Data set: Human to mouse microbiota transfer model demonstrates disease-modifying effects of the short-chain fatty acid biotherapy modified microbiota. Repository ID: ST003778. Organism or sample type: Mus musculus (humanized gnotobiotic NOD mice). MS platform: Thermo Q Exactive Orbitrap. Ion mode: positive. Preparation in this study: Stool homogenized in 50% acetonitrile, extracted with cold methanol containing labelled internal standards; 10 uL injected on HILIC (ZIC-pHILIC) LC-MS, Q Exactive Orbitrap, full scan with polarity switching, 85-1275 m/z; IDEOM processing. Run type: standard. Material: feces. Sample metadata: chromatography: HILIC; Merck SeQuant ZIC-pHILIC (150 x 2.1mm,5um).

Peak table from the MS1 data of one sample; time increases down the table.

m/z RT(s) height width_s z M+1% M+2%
432.9410 692 9.8e4 12 - - -
155.1070 692 9.1e4 26 - - -
202.2170 692 7.5e4 15 - - -
253.9239 693 2.2e5 21 - - -
147.9597 693 1.2e5 12 - - -
304.2488 693 1.0e5 15 - - -
88.0755 694 2.4e5 10 - - -
212.1748 694 1.6e5 14 - - -
227.1991 694 1.1e5 16 - - -
340.3159 695 1.7e5 8 - - -
302.5652 695 9.8e4 9 - - -
127.0868 695 9.4e4 62 - - -
228.2327 695 8.2e4 49 - - -
472.9312 695 8.0e4 10 - - -
147.1131 695 7.7e4 15 - - -
215.1037 697 8.3e4 11 - - -
197.1291 697 7.4e4 9 - - -
182.0819 698 1.1e5 28 - - -
354.8757 698 8.5e4 6 - - -
245.1504 699 8.8e4 12 - - -
396.8686 699 7.7e4 6 - - -
215.1758 700 9.4e4 36 - - -
184.1451 700 8.0e4 27 - - -
253.1800 700 7.5e4 12 - - -
822.7940 700 7.4e4 10 - - -
204.0874 701 1.5e5 13 - - -
210.1496 701 1.2e5 58 - - -
185.0651 701 1.0e5 12 - - -
256.1655 701 9.4e4 7 - - -
310.2018 701 9.3e4 11 - - -
224.1860 701 8.7e4 25 - - -
223.1159 701 8.4e4 14 - - -
454.8471 701 8.1e4 15 - - -
229.1551 701 8.1e4 25 - - -
140.0216 701 7.7e4 72 - - -
632.8488 702 3.1e5 107 - - -
100.1120 702 2.3e5 16 - - -
226.1804 702 7.4e4 4 - - -
674.8378 703 1.3e5 28 - - -
350.2669 703 8.5e4 5 - - -
498.3427 703 8.3e4 14 - - -
396.2190 703 8.0e4 27 - - -
196.0969 703 7.6e4 15 - - -
652.7599 704 1.1e5 28 - - -
169.0861 704 8.7e4 7 - - -
185.1289 704 8.2e4 7 - - -
88.0755 705 2.2e5 8 - - -
648.8174 705 1.1e5 23 - - -
294.2070 705 1.0e5 102 - - -
186.9125 705 9.9e4 17 - - -
182.1542 705 9.3e4 17 - - -
679.4516 705 8.6e4 13 - - -
137.0712 705 7.6e4 19 - - -
212.1345 706 3.1e5 22 - - -
340.1920 706 1.5e5 12 - - -
340.3374 706 1.2e5 11 - - -
121.0399 706 8.6e4 11 - - -
270.8954 706 7.9e4 9 - - -
340.3157 706 1.4e5 6 - - -
738.8115 706 1.3e5 20 - - -
163.1331 706 9.5e4 61 - - -
493.8120 706 8.4e4 10 - - -
252.1592 706 8.0e4 46 - - -
168.0695 707 3.1e5 38 - - -
88.0755 707 2.4e5 22 - - -
212.1822 707 9.3e4 6 - - -
453.2782 708 1.3e5 17 - - -
816.7837 708 1.1e5 7 - - -
732.7969 708 9.4e4 32 - - -
693.8117 708 7.9e4 10 - - -
212.0543 709 3.0e5 5 - - -
285.2414 709 1.5e5 45 - - -
212.0145 709 1.4e5 12 - - -
302.5655 709 1.3e5 13 - - -
413.7911 709 1.3e5 27 - - -
187.1448 709 1.2e5 24 - - -
198.1241 709 1.0e5 12 - - -
171.1208 709 9.9e4 39 - - -
126.0551 709 8.9e4 46 - - -
128.9707 709 8.4e4 10 - - -
153.0549 709 8.4e4 46 - - -
252.9166 709 7.8e4 9 - - -
173.1288 709 7.6e4 21 - - -
164.0923 710 3.5e5 24 - - -
800.8126 710 1.9e5 101 - - -
357.2834 710 1.1e5 46 - - -
542.8553 710 1.0e5 10 - - -
164.0720 710 7.7e4 27 - - -
564.8336 711 9.9e4 18 - - -
199.1059 711 9.0e4 17 - - -
199.1695 711 8.6e4 7 - - -
127.0504 711 8.5e4 19 - - -
340.0954 711 7.6e4 6 - - -
340.2944 712 1.7e5 9 - - -
268.1911 712 1.1e5 23 - - -
816.7753 712 9.6e4 8 - - -
946.7982 712 8.2e4 9 - - -
443.8392 712 8.2e4 16 - - -
171.1055 712 7.9e4 44 - - -
590.8560 712 7.5e4 9 - - -
212.0679 713 4.0e5 9 - - -
676.8121 713 8.3e4 15 - - -
340.3028 714 3.1e5 192 - - -
453.4102 714 1.5e5 45 - - -
485.8298 714 1.2e5 8 - - -
524.8117 714 9.3e4 29 - - -
171.1021 714 8.3e4 6 - - -
256.0595 715 2.3e5 201 - - -
307.2131 715 1.1e5 39 - - -
194.1037 715 9.2e4 13 - - -
500.8602 715 9.1e4 10 - - -
270.8954 715 7.8e4 7 - - -
398.8731 715 7.4e4 8 - - -
212.1235 716 3.6e5 7 - - -
278.2123 716 1.8e5 59 - - -
373.2584 716 1.1e5 37 - - -
464.8446 716 1.1e5 27 - - -
227.1389 716 8.4e4 5 - - -
222.1129 717 4.1e5 251 - - -
100.1119 717 2.6e5 14 - - -
183.1023 717 1.4e5 18 - - -
129.1024 717 1.3e5 7 - - -
170.1291 717 1.2e5 98 - - -
822.7941 717 9.6e4 24 - - -
239.1498 717 8.4e4 74 - - -
131.1627 717 8.1e4 24 - - -
472.3789 718 1.1e5 43 - - -
176.0921 718 8.8e4 18 - - -
393.3128 718 8.4e4 13 - - -
119.0898 718 7.6e4 15 - - -
778.8306 719 1.5e5 105 - - -
343.1540 719 1.3e5 10 - - -
195.0657 719 8.3e4 9 - - -
90.0551 719 7.6e4 15 - - -
340.3285 720 1.9e5 13 - - -
235.6894 720 9.6e4 21 - - -
193.1343 720 9.2e4 6 - - -
147.1687 720 8.9e4 19 - - -
194.1548 720 8.4e4 11 - - -
340.2040 721 1.6e5 23 - - -
454.8476 721 9.1e4 12 - - -
240.1322 721 9.1e4 17 - - -
167.1071 721 7.8e4 9 - - -
486.8361 722 1.1e5 9 - - -
705.8392 722 8.2e4 6 - - -
245.1502 722 8.2e4 20 - - -
128.1071 722 7.9e4 20 - - -
125.1075 722 7.8e4 18 - - -
199.1696 722 7.7e4 7 - - -
332.8692 723 1.0e5 93 - - -
608.7944 723 1.0e5 21 - - -
240.1086 724 7.5e4 9 - - -
250.1894 725 7.9e4 10 - - -
212.9362 725 2.2e5 104 - - -
710.8155 725 1.0e5 17 - - -
245.1864 726 3.4e5 138 - - -
168.0658 726 1.7e5 7 - - -
212.0168 726 1.5e5 15 - - -
340.0960 726 8.0e4 8 - - -
227.0867 727 3.9e5 14 - - -
636.7884 727 7.9e4 6 - - -
453.2780 728 1.6e5 28 - - -
253.0041 728 1.3e5 14 - - -
398.8420 728 1.1e5 16 - - -
213.0116 729 2.4e5 12 - - -
169.0476 729 1.8e5 14 - - -
318.9754 729 1.7e5 12 - - -
130.1342 729 9.9e4 90 - - -
191.0294 730 1.9e5 14 - - -
179.1266 730 1.5e5 17 - - -
166.9754 730 1.4e5 72 - - -
228.2326 730 1.0e5 12 - - -
257.1000 730 1.0e5 31 - - -
156.0769 730 9.9e4 12 - - -
212.1819 730 9.6e4 9 - - -
193.1343 730 9.0e4 76 - - -
304.2481 730 7.8e4 9 - - -
212.0334 731 2.1e5 57 - - -
129.0548 731 2.1e5 15 - - -
147.0655 731 1.9e5 14 - - -
117.0660 731 9.3e4 52 - - -
140.0216 731 7.8e4 12 - - -
211.1811 732 3.3e5 79 - - -
100.1119 732 2.4e5 9 - - -
86.0601 732 1.4e5 92 - - -
348.7739 732 9.0e4 8 - - -
137.0811 732 8.5e4 16 - - -
199.1699 732 8.2e4 29 - - -
238.1808 734 1.1e5 16 - - -
102.0340 734 9.8e4 15 - - -
127.0867 734 7.9e4 26 - - -
130.0865 735 1.6e5 15 - - -
182.1028 735 1.2e5 25 - - -
462.8507 735 1.1e5 36 - - -
261.1214 735 1.0e5 39 - - -
713.8216 735 9.1e4 9 - - -
486.8355 735 7.7e4 9 - - -
134.0814 736 1.9e5 16 - - -
177.0552 737 1.8e5 191 - - -
277.7315 737 1.3e5 55 - - -
